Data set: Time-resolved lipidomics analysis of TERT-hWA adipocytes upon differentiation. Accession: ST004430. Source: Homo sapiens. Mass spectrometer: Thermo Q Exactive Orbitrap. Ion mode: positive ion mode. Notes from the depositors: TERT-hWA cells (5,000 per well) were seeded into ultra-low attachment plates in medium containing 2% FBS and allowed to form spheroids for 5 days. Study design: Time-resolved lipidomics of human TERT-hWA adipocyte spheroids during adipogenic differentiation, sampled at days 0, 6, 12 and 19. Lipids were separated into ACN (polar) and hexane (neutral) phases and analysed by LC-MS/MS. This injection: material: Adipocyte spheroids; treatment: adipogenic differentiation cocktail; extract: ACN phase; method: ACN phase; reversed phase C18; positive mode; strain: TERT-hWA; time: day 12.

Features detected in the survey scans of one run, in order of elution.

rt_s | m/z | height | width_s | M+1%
1069 | 286.1653 | 3.8e4 | 32 | -
1069 | 286.2746 | 3.7e4 | 30 | -
1072 | 381.3413 | 4.4e4 | 51 | -
1072 | 289.1778 | 3.8e4 | 40 | -
1075 | 1129.3186 | 1.5e5 | 11 | 97
1075 | 1128.3180 | 1.3e5 | 11 | -
1075 | 393.2878 | 5.5e4 | 43 | -
1075 | 635.8803 | 4.8e4 | 356 | -
1075 | 265.1050 | 4.6e4 | 64 | -
1080 | 309.2838 | 4.6e4 | 163 | -
1083 | 326.2543 | 4.3e4 | 22 | -
1083 | 441.2108 | 4.2e4 | 21 | -
1083 | 339.1783 | 3.8e4 | 35 | -
1083 | 760.5853 | 3.5e4 | 19 | -
1088 | 346.0321 | 4.3e4 | 29 | -
1088 | 357.2038 | 4.0e4 | 16 | -
1091 | 399.1786 | 6.4e4 | 904 | -
1091 | 820.7790 | 5.0e4 | 72 | -
1091 | 344.0350 | 4.9e4 | 72 | -
1091 | 336.2384 | 4.0e4 | 19 | -
1093 | 400.8281 | 5.0e4 | 256 | -
1093 | 604.7906 | 4.7e4 | 27 | -
1093 | 291.1935 | 4.3e4 | 37 | -
1093 | 305.1721 | 4.0e4 | 24 | -
1093 | 285.2427 | 4.0e4 | 29 | -
1093 | 343.1157 | 3.9e4 | 35 | -
1096 | 294.2643 | 4.2e4 | 37 | -
1096 | 353.1940 | 4.0e4 | 24 | -
1096 | 286.2744 | 4.0e4 | 19 | -
1101 | 823.6795 | 8.3e4 | 13 | -
1101 | 818.7252 | 7.5e4 | 11 | -
1104 | 285.1692 | 4.7e4 | 13 | -
1104 | 384.3476 | 4.0e4 | 42 | -
1107 | 538.1645 | 4.5e4 | 35 | -
1107 | 267.2320 | 4.3e4 | 40 | -
1107 | 538.8006 | 4.2e4 | 91 | -
1109 | 427.8473 | 4.4e4 | 69 | -
1109 | 318.1188 | 3.9e4 | 35 | -
1109 | 315.1497 | 3.9e4 | 24 | -
1109 | 750.5597 | 3.6e4 | 21 | -
1112 | 797.6639 | 8.3e4 | 11 | -
1112 | 792.7091 | 6.8e4 | 13 | -
1112 | 268.1547 | 5.8e4 | 708 | -
1112 | 409.2723 | 5.7e4 | 541 | -
1112 | 279.1803 | 5.2e4 | 134 | -
1112 | 321.2054 | 5.0e4 | 56 | -
1112 | 536.8787 | 4.3e4 | 24 | -
1115 | 332.9160 | 6.1e4 | 755 | -
1117 | 301.1630 | 4.6e4 | 21 | -
1117 | 328.3215 | 4.3e4 | 27 | -
1117 | 855.8300 | 3.8e4 | 27 | -
1117 | 582.8627 | 3.8e4 | 13 | -
1120 | 906.8270 | 9.2e4 | 712 | -
1120 | 601.4722 | 5.2e4 | 27 | -
1120 | 328.2485 | 5.0e4 | 115 | -
1120 | 307.3042 | 3.5e4 | 21 | -
1123 | 470.8126 | 4.3e4 | 58 | -
1125 | 341.2670 | 4.5e4 | 32 | -
1125 | 253.1050 | 4.2e4 | 40 | -
1125 | 1042.8027 | 3.9e4 | 50 | -
1128 | 273.1390 | 4.6e4 | 80 | -
1128 | 368.2924 | 4.6e4 | 19 | -
1128 | 350.2178 | 4.6e4 | 40 | -
1128 | 604.7905 | 4.1e4 | 16 | -
1128 | 507.8603 | 3.7e4 | 13 | -
1128 | 283.9732 | 3.7e4 | 29 | -
1131 | 514.8764 | 6.1e4 | 716 | -
1131 | 462.1472 | 5.1e4 | 128 | -
1131 | 311.2207 | 4.9e4 | 230 | -
1131 | 285.2427 | 4.7e4 | 37 | -
1131 | 274.1887 | 4.6e4 | 69 | -
1133 | 974.8151 | 6.9e4 | 704 | -
1133 | 407.2800 | 4.2e4 | 27 | -
1133 | 369.2979 | 4.1e4 | 56 | -
1136 | 271.0331 | 7.4e4 | 824 | -
1136 | 279.1209 | 5.2e4 | 269 | -
1138 | 300.1138 | 4.7e4 | 150 | -
1141 | 427.8471 | 4.6e4 | 40 | -
1141 | 295.1900 | 4.2e4 | 72 | -
1141 | 693.8363 | 3.8e4 | 19 | -
1144 | 298.2459 | 4.6e4 | 69 | -
1144 | 489.8766 | 4.3e4 | 51 | -
1144 | 703.8671 | 4.3e4 | 32 | -
1144 | 439.8725 | 4.2e4 | 27 | -
1144 | 538.8005 | 4.0e4 | 27 | -
1146 | 327.3819 | 5.1e4 | 302 | -
1146 | 385.2927 | 4.8e4 | 54 | -
1146 | 672.5263 | 4.5e4 | 32 | -
1146 | 625.8505 | 4.2e4 | 40 | -
1146 | 377.2690 | 3.7e4 | 13 | -
1146 | 659.5141 | 3.3e4 | 24 | -
1149 | 1032.7739 | 5.5e4 | 291 | -
1149 | 594.6024 | 4.4e4 | 48 | -
1149 | 555.1773 | 4.3e4 | 112 | -
1149 | 448.3506 | 4.3e4 | 35 | -
1149 | 368.4255 | 4.2e4 | 40 | -
1152 | 719.8548 | 7.8e4 | 890 | -
1152 | 351.1783 | 5.2e4 | 112 | -
1152 | 322.2955 | 5.0e4 | 128 | -
1152 | 252.2173 | 4.9e4 | 51 | -
1152 | 582.8633 | 4.2e4 | 21 | -
1152 | 341.2668 | 4.0e4 | 16 | -
1152 | 265.1050 | 4.0e4 | 40 | -
1152 | 855.8289 | 3.9e4 | 27 | -
1152 | 688.5218 | 3.9e4 | 24 | -
1152 | 276.1446 | 3.9e4 | 19 | -
1155 | 457.3504 | 4.3e4 | 54 | -
1155 | 285.1693 | 4.1e4 | 32 | -
1155 | 568.3251 | 3.8e4 | 24 | -
1157 | 290.8669 | 4.6e4 | 40 | -
1157 | 1042.8023 | 4.0e4 | 30 | -
1160 | 291.1936 | 4.3e4 | 38 | -
1160 | 344.0352 | 4.2e4 | 16 | -
1163 | 300.2538 | 5.0e4 | 123 | -
1163 | 399.2001 | 4.5e4 | 51 | -
1165 | 846.7558 | 7.0e4 | 30 | -
1165 | 563.3703 | 3.9e4 | 27 | -
1168 | 845.8004 | 5.2e4 | 197 | -
1168 | 803.5443 | 4.4e4 | 40 | -
1168 | 538.1642 | 3.9e4 | 16 | -
1168 | 305.1721 | 3.9e4 | 48 | -
1171 | 750.7946 | 1.1e5 | 903 | -
1171 | 330.2641 | 4.7e4 | 43 | -
1171 | 750.5595 | 4.4e4 | 56 | -
1173 | 684.8041 | 8.2e4 | 884 | -
1173 | 841.6694 | 5.6e4 | 11 | -
1173 | 375.2143 | 4.9e4 | 181 | -
1173 | 432.9190 | 4.5e4 | 93 | -
1173 | 301.1633 | 4.3e4 | 35 | -
1176 | 352.1032 | 7.0e4 | 829 | -
1176 | 295.9427 | 5.1e4 | 298 | -
1176 | 431.2380 | 4.9e4 | 56 | -
1176 | 321.2054 | 4.7e4 | 29 | -
1179 | 705.5834 | 1.6e5 | 19 | 47
1179 | 274.1714 | 6.2e4 | 348 | -
1179 | 765.5784 | 5.4e4 | 117 | -
1179 | 315.1498 | 5.3e4 | 61 | -
1179 | 346.0320 | 5.0e4 | 56 | -
1179 | 381.3412 | 4.6e4 | 67 | -
1179 | 536.8034 | 3.9e4 | 13 | -
1179 | 413.3230 | 3.9e4 | 24 | -
1181 | 898.7898 | 1.2e5 | 19 | 63
1181 | 903.7412 | 1.1e5 | 14 | 64
1181 | 700.6283 | 1.0e5 | 22 | -
1181 | 851.7107 | 6.7e4 | 35 | -
1181 | 555.1774 | 4.8e4 | 37 | -
1181 | 273.1390 | 4.8e4 | 48 | -
1184 | 799.6791 | 5.8e4 | 19 | -
1184 | 285.1692 | 4.3e4 | 19 | -
1184 | 585.4773 | 3.7e4 | 19 | -
1187 | 794.7237 | 5.6e4 | 16 | -
1187 | 321.2404 | 5.2e4 | 93 | -
1187 | 456.2304 | 4.8e4 | 114 | -
1187 | 267.2320 | 4.2e4 | 19 | -
1189 | 877.7263 | 1.3e5 | 16 | 59
1189 | 872.7707 | 1.1e5 | 19 | -
1189 | 651.8675 | 1.0e5 | 911 | -
1189 | 378.9008 | 9.6e4 | 922 | -
1189 | 329.2303 | 6.5e4 | 635 | -
1189 | 304.2123 | 5.1e4 | 139 | -
1192 | 495.8345 | 4.9e4 | 181 | -
1192 | 265.1050 | 4.5e4 | 48 | -
1192 | 289.1775 | 4.3e4 | 104 | -
1192 | 341.2671 | 4.2e4 | 32 | -
1195 | 701.4091 | 4.6e4 | 51 | -
1197 | 462.1471 | 5.6e4 | 16 | -
1197 | 377.2690 | 5.1e4 | 24 | -
1197 | 563.8223 | 3.9e4 | 37 | -
1200 | 886.7692 | 6.9e4 | 617 | -
1200 | 463.1315 | 4.4e4 | 70 | -
1200 | 400.2974 | 4.0e4 | 16 | -
1203 | 828.8108 | 1.4e5 | 829 | -
1203 | 427.2462 | 6.1e4 | 480 | -
1203 | 582.5943 | 4.6e4 | 29 | -
1203 | 855.8296 | 4.6e4 | 53 | -
1203 | 300.2537 | 4.5e4 | 19 | -
1203 | 305.1723 | 3.9e4 | 21 | -
1205 | 888.7654 | 4.5e4 | 24 | -
1205 | 625.8498 | 4.4e4 | 48 | -
1205 | 298.2457 | 4.4e4 | 27 | -
1208 | 353.1574 | 5.8e4 | 243 | -
1208 | 258.2068 | 5.4e4 | 123 | -
1208 | 353.1939 | 5.0e4 | 37 | -
1208 | 833.2429 | 4.8e4 | 27 | -
1208 | 448.3506 | 4.1e4 | 32 | -
1211 | 309.2837 | 4.8e4 | 82 | -
1211 | 441.2104 | 4.4e4 | 37 | -
1211 | 344.0349 | 4.3e4 | 32 | -
1211 | 389.1125 | 3.8e4 | 21 | -
1216 | 896.7985 | 1.0e5 | 837 | -
1216 | 762.8208 | 7.7e4 | 818 | -
1216 | 818.7819 | 7.5e4 | 861 | -
1216 | 310.2230 | 6.4e4 | 651 | -
1216 | 538.8003 | 5.6e4 | 59 | -
1216 | 594.6025 | 4.6e4 | 29 | -
1216 | 954.7566 | 4.5e4 | 173 | -
1216 | 285.9649 | 4.0e4 | 16 | -
1219 | 538.1635 | 5.6e4 | 103 | -
1219 | 351.1781 | 4.8e4 | 58 | -
1219 | 432.9189 | 4.8e4 | 42 | -
